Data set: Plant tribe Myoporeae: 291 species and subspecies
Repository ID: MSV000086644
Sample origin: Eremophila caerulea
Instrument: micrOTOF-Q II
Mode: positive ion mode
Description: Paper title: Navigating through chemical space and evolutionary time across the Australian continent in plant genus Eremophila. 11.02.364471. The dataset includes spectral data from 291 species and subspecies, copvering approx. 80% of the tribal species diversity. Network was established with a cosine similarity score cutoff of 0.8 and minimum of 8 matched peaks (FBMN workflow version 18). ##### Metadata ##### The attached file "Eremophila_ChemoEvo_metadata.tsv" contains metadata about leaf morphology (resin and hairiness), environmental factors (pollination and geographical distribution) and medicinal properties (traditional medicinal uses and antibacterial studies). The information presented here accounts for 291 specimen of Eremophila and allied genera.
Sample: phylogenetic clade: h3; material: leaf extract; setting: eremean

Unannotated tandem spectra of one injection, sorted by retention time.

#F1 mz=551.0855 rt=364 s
(177.057, 22), (178.054, 3), (303.048, 100), (304.054, 16), (305.050, 5), (339.100, 4)

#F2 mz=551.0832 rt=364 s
(177.054, 37), (178.059, 7), (303.050, 100), (304.052, 18), (305.046, 4), (321.093, 4), (339.105, 4)

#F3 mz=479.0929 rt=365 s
(97.025, 4), (149.098, 4), (163.039, 55), (164.046, 6), (311.144, 3), (317.065, 100), (318.070, 28), (325.087, 10), (329.145, 4)

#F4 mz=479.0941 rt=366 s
(149.094, 3), (163.038, 28), (164.041, 3), (317.066, 100), (318.068, 15), (325.086, 5)

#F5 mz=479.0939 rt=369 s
(149.099, 4), (163.039, 28), (164.042, 4), (317.064, 100), (318.066, 26), (325.100, 4)

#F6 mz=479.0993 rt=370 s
(149.094, 3), (163.039, 27), (164.045, 5), (167.105, 3), (317.066, 100), (318.067, 13), (319.066, 4)

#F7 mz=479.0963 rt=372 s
(149.099, 4), (163.040, 28), (164.038, 6), (317.065, 100), (318.068, 16), (325.092, 8)

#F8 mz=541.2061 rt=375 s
(81.068, 17), (97.039, 6), (109.029, 6), (119.124, 5), (121.103, 17), (127.039, 7), (145.052, 9), (149.096, 100), (150.097, 13), (167.108, 62), (168.109, 14), (177.056, 10), (195.059, 9), (293.131, 13), (294.155, 6), (311.144, 61), (312.156, 12), (329.156, 43), (330.159, 6), (343.185, 5), (386.090, 5), (422.235, 5)

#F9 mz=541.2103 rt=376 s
(81.071, 14), (97.032, 5), (99.060, 4), (121.101, 6), (127.040, 4), (135.105, 3), (140.118, 5), (147.095, 4), (149.096, 100), (149.195, 4), (150.096, 13), (167.107, 71), (168.110, 6), (177.057, 9), (195.068, 5), (237.075, 3), (293.136, 24), (294.143, 4), (311.153, 44), (312.153, 5), (329.160, 33), (330.158, 5)

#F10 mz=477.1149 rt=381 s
(97.028, 6), (109.026, 3), (142.094, 3), (145.035, 3), (149.094, 10), (153.054, 7), (163.040, 100), (164.042, 10), (181.050, 5), (269.100, 3), (307.103, 3), (317.065, 9), (325.091, 18), (326.108, 6)

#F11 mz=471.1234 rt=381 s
(71.047, 15), (85.026, 12), (129.053, 8), (149.098, 11), (163.040, 100), (164.041, 7), (291.082, 4), (309.110, 6), (325.083, 8)

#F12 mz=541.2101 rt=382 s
(81.071, 12), (97.030, 4), (111.045, 4), (121.101, 10), (127.038, 4), (145.051, 7), (149.096, 100), (150.100, 10), (167.109, 68), (168.110, 13), (177.053, 10), (195.065, 12), (293.141, 21), (294.140, 6), (311.146, 55), (312.154, 8), (329.162, 33), (330.164, 10)

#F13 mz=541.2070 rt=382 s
(81.069, 10), (82.071, 3), (121.101, 8), (127.038, 6), (145.048, 4), (149.062, 5), (149.097, 100), (150.098, 8), (167.107, 69), (168.111, 6), (177.058, 10), (195.068, 6), (293.140, 16), (294.134, 4), (311.147, 49), (312.153, 10), (329.159, 33), (330.161, 5)

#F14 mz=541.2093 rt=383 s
(81.070, 19), (121.101, 9), (139.109, 4), (145.051, 5), (149.063, 6), (149.096, 100), (150.100, 15), (167.107, 68), (168.111, 11), (177.055, 13), (195.065, 8), (293.137, 22), (294.140, 5), (311.148, 46), (312.148, 7), (329.158, 31), (330.167, 6)

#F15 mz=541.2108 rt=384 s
(81.069, 14), (111.042, 3), (121.103, 4), (145.048, 6), (149.097, 100), (150.099, 14), (167.106, 60), (168.114, 6), (177.056, 8), (195.065, 4), (293.142, 14), (294.141, 4), (311.150, 43), (312.158, 7), (329.159, 26), (330.167, 5)

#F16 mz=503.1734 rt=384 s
(85.029, 17), (127.037, 9), (137.059, 100), (138.063, 8), (145.052, 6), (149.095, 11), (161.060, 12), (163.073, 13), (175.076, 59), (176.081, 5), (185.056, 5), (187.079, 14), (199.076, 12), (251.110, 10), (264.117, 5), (279.105, 18), (291.122, 20), (292.112, 6), (311.131, 38), (312.132, 7), (323.124, 22), (325.147, 6)

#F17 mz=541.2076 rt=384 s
(81.070, 16), (121.100, 8), (127.039, 3), (145.046, 5), (149.060, 7), (149.096, 100), (150.099, 11), (167.108, 59), (168.108, 9), (177.055, 10), (195.067, 7), (293.136, 14), (294.141, 5), (311.147, 48), (312.152, 6), (329.161, 35), (330.167, 6)

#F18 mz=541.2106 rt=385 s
(79.055, 3), (81.069, 14), (93.070, 3), (121.101, 7), (127.037, 5), (139.113, 4), (145.049, 4), (149.096, 100), (150.099, 11), (167.106, 70), (168.111, 6), (177.055, 12), (195.065, 7), (293.138, 22), (294.142, 4), (311.152, 45), (312.154, 10), (329.158, 34), (330.163, 6)

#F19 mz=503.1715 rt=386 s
(85.027, 23), (87.041, 6), (127.039, 9), (137.059, 100), (138.064, 8), (145.054, 11), (149.096, 11), (161.062, 19), (163.079, 8), (175.076, 58), (176.077, 7), (199.073, 17), (251.105, 8), (259.129, 6), (263.103, 7), (279.105, 13), (280.114, 8), (291.106, 12), (311.129, 42), (312.127, 11), (323.132, 29), (324.126, 7)

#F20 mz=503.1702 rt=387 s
(85.027, 20), (97.028, 10), (127.037, 8), (137.060, 100), (138.063, 12), (145.050, 7), (161.059, 25), (163.075, 8), (175.076, 51), (176.080, 9), (187.076, 8), (199.075, 13), (200.083, 5), (251.104, 11), (279.098, 15), (291.102, 15), (292.114, 7), (295.137, 6), (311.127, 35), (312.127, 12), (323.125, 30), (324.129, 6)

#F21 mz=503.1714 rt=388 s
(85.028, 32), (127.040, 6), (137.060, 100), (138.065, 12), (145.047, 7), (161.059, 15), (163.076, 11), (175.075, 63), (176.081, 10), (187.072, 11), (199.073, 13), (251.102, 11), (279.101, 20), (280.111, 8), (291.100, 19), (292.105, 8), (295.139, 7), (311.127, 44), (312.129, 11), (323.128, 29), (324.135, 10), (325.149, 7)

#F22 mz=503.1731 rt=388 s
(85.028, 21), (97.029, 6), (127.039, 7), (137.061, 100), (138.061, 11), (145.049, 5), (161.062, 13), (163.077, 11), (175.074, 59), (187.076, 12), (199.073, 16), (251.103, 7), (263.108, 6), (279.099, 22), (280.104, 7), (291.099, 19), (292.112, 8), (295.133, 6), (311.129, 47), (312.132, 10), (323.127, 32), (324.126, 9)

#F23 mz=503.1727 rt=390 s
(85.029, 15), (97.028, 4), (127.037, 12), (137.060, 100), (138.062, 8), (145.051, 7), (161.057, 14), (163.073, 10), (175.076, 53), (176.078, 6), (187.079, 6), (199.073, 13), (200.086, 6), (251.110, 9), (263.106, 6), (279.096, 16), (291.101, 19), (292.110, 11), (311.128, 40), (312.130, 8), (323.123, 23), (324.132, 5)

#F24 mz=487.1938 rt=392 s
(93.067, 4), (121.100, 8), (148.091, 3), (149.096, 100), (150.101, 14), (167.107, 10), (293.140, 8), (311.148, 15), (312.159, 3), (339.147, 3)

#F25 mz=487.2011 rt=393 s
(121.101, 10), (149.096, 100), (150.100, 12), (167.110, 9), (177.050, 4), (293.144, 5), (311.149, 13), (312.160, 4), (330.154, 4)

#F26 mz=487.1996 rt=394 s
(93.068, 7), (121.102, 13), (145.050, 5), (147.027, 5), (149.096, 100), (150.099, 18), (167.106, 14), (177.054, 9), (293.135, 13), (311.151, 9)

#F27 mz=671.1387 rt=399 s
(207.061, 16), (265.066, 4), (303.052, 100), (304.051, 12), (369.125, 6), (671.140, 8)

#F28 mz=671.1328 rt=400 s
(207.070, 26), (303.049, 100), (304.054, 19), (481.084, 4), (671.135, 4)

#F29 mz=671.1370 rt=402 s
(175.042, 3), (207.063, 24), (208.073, 5), (303.050, 100), (303.156, 4), (304.050, 20), (305.059, 5), (351.083, 3), (369.138, 4)

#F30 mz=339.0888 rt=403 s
(81.032, 11), (85.028, 5), (99.054, 5), (145.028, 28), (149.054, 7), (164.107, 6), (177.056, 100), (177.124, 5), (178.058, 21), (179.060, 5)

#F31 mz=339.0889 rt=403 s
(97.032, 5), (145.030, 30), (149.061, 9), (177.055, 100), (178.058, 13)

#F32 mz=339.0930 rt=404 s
(69.033, 6), (97.029, 6), (145.027, 22), (146.026, 7), (177.053, 100), (178.055, 23), (179.064, 4)

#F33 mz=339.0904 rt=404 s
(81.071, 4), (83.084, 4), (89.037, 4), (97.045, 5), (117.032, 9), (145.028, 31), (149.060, 7), (177.056, 100), (178.063, 10), (195.065, 5), (259.080, 4), (297.151, 4)

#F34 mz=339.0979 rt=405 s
(69.033, 5), (81.031, 4), (83.083, 7), (97.030, 5), (117.034, 11), (145.027, 27), (146.032, 6), (177.055, 100), (178.060, 17), (279.067, 5)

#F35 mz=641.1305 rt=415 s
(177.053, 24), (303.048, 100), (304.050, 19), (473.397, 3)

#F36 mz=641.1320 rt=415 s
(85.031, 3), (177.056, 20), (178.057, 4), (303.050, 100), (304.051, 21), (305.055, 4), (339.107, 4)

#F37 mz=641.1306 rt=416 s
(177.055, 21), (178.057, 3), (303.048, 100), (304.054, 18), (339.099, 4)

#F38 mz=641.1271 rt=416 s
(177.054, 24), (303.049, 100), (304.060, 14), (305.059, 4)

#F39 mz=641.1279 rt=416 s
(177.054, 22), (178.058, 4), (303.051, 100), (304.051, 19)

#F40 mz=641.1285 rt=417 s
(177.055, 23), (303.050, 100), (304.051, 16)

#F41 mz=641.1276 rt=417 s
(177.054, 23), (303.049, 100), (304.054, 14)

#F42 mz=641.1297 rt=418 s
(177.056, 19), (178.056, 3), (303.049, 100), (304.051, 16)

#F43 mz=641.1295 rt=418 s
(177.055, 22), (303.049, 100), (304.052, 15)

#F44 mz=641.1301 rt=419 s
(177.056, 17), (303.049, 100), (304.054, 15)

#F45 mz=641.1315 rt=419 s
(177.055, 23), (178.057, 3), (303.049, 100), (304.055, 15)

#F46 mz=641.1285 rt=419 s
(177.055, 19), (303.050, 100), (304.052, 13)

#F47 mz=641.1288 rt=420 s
(177.055, 22), (303.049, 100), (304.053, 16)

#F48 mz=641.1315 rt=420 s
(177.054, 21), (303.049, 100), (304.051, 16)

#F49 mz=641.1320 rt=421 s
(177.055, 19), (303.049, 100), (304.051, 16)

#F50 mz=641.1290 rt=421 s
(177.055, 19), (303.049, 100), (304.052, 14)

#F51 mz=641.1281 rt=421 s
(177.054, 22), (303.049, 100), (304.052, 16)

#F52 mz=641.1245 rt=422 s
(177.055, 23), (303.049, 100), (304.052, 11)

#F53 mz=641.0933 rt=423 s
(177.056, 17), (303.049, 100), (304.055, 12)

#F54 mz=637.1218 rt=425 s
(177.056, 16), (201.036, 4), (285.075, 100), (286.078, 15), (291.122, 5), (303.046, 21), (339.100, 7), (342.203, 6), (461.102, 10), (463.113, 5), (541.800, 5)

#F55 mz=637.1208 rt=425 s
(149.097, 6), (177.052, 6), (285.077, 100), (286.083, 15), (303.050, 5), (339.119, 4), (461.112, 15), (563.906, 3)

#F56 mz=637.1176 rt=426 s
(149.099, 5), (177.055, 10), (285.076, 100), (286.079, 21), (339.117, 3), (461.103, 5), (462.104, 3), (462.143, 3)

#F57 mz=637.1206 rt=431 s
(285.077, 100), (286.080, 16), (461.108, 11)

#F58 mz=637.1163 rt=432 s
(177.066, 3), (285.076, 100), (286.077, 17), (461.114, 8), (462.104, 4)

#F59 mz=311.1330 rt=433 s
(69.034, 10), (73.044, 4), (79.054, 17), (81.033, 28), (85.028, 16), (91.050, 5), (93.069, 53), (94.075, 5), (99.047, 4), (105.070, 4), (107.085, 7), (109.026, 6), (111.043, 9), (121.102, 41), (122.105, 8), (149.095, 100), (150.102, 10), (167.108, 16), (294.127, 4)

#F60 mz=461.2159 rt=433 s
(81.071, 15), (111.048, 5), (121.099, 10), (127.038, 8), (149.096, 100), (150.099, 12), (167.103, 45), (168.113, 5), (293.146, 14), (309.187, 5), (311.148, 35), (312.146, 6), (313.159, 6), (329.156, 27), (330.158, 5), (331.159, 5)

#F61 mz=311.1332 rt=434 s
(69.034, 5), (79.055, 22), (81.032, 18), (85.028, 14), (91.052, 6), (93.032, 4), (93.069, 63), (97.027, 11), (99.042, 9), (105.066, 8), (107.048, 6), (107.076, 4), (109.031, 9), (110.040, 4), (111.046, 13), (121.102, 46), (122.104, 5), (125.061, 5), (131.088, 4), (149.096, 100), (150.098, 22), (167.107, 16)

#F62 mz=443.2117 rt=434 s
(81.031, 3), (93.071, 4), (121.102, 7), (145.047, 4), (149.097, 100), (150.097, 13), (167.105, 28), (293.136, 13), (311.149, 32), (312.175, 4)

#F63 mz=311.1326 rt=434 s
(69.032, 16), (79.054, 27), (81.033, 15), (85.029, 19), (86.024, 4), (91.057, 6), (93.033, 7), (93.071, 51), (97.030, 7), (99.042, 6), (105.073, 7), (107.049, 5), (109.029, 8), (111.044, 13), (121.102, 38), (127.040, 6), (149.098, 100), (150.097, 13), (151.101, 5), (167.110, 19), (168.112, 5), (293.148, 5)
